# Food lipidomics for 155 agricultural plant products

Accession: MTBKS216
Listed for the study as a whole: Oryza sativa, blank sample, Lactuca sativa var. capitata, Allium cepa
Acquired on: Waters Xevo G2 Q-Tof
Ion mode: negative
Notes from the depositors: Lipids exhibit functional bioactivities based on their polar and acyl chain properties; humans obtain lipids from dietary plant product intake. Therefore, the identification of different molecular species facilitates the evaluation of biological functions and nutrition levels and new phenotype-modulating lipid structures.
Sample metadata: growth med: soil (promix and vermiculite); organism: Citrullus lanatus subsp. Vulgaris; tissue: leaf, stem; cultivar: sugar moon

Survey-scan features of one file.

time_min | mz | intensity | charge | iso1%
6.53 | 766.6204 | 2.7e2 | - | -
6.53 | 873.6947 | 2.2e2 | - | -
6.53 | 692.4241 | 1.9e2 | - | -
6.53 | 866.6654 | 6.1e2 | - | -
6.53 | 902.6909 | 3.8e2 | - | -
6.53 | 320.7194 | 3.7e2 | - | -
6.53 | 917.6715 | 3.2e2 | - | -
6.53 | 121.0406 | 2.5e2 | - | -
6.53 | 1463.9081 | 2.4e2 | - | -
6.53 | 134.0379 | 2.3e2 | - | -
6.53 | 124.0528 | 1.9e2 | - | -
6.53 | 867.6544 | 3.8e2 | 1 | 32
6.53 | 144.8830 | 3.2e2 | - | -
6.53 | 842.6008 | 2.2e2 | - | -
6.53 | 162.8436 | 2.0e2 | - | -
6.53 | 802.5651 | 2.0e2 | - | -
6.54 | 875.6335 | 5.7e2 | - | -
6.54 | 199.8051 | 4.8e2 | - | -
6.54 | 219.8482 | 3.4e2 | - | -
6.54 | 322.7175 | 3.2e2 | - | -
6.54 | 877.6600 | 3.1e2 | - | -
6.54 | 148.0504 | 2.6e2 | - | -
6.54 | 299.2040 | 2.4e2 | - | -
6.54 | 954.5995 | 2.1e2 | - | -
6.54 | 764.6153 | 6.0e2 | 1 | 72
6.54 | 142.8847 | 3.0e2 | - | -
6.55 | 955.6069 | 2.8e2 | - | -
6.55 | 123.0555 | 2.4e2 | - | -
6.55 | 142.8790 | 2.1e2 | - | -
6.55 | 822.5265 | 1.9e2 | - | -
6.55 | 937.5256 | 3.0e2 | - | -
6.55 | 1094.7588 | 2.4e2 | - | -
6.55 | 956.5858 | 2.1e2 | - | -
6.56 | 692.4359 | 3.2e2 | - | -
6.56 | 1418.9415 | 3.9e2 | - | -
6.57 | 952.5444 | 2.8e2 | - | -
6.57 | 121.0459 | 2.0e2 | - | -
6.57 | 952.6240 | 3.1e2 | - | -
6.57 | 144.8794 | 3.0e2 | - | -
6.57 | 1057.7865 | 2.8e2 | - | -
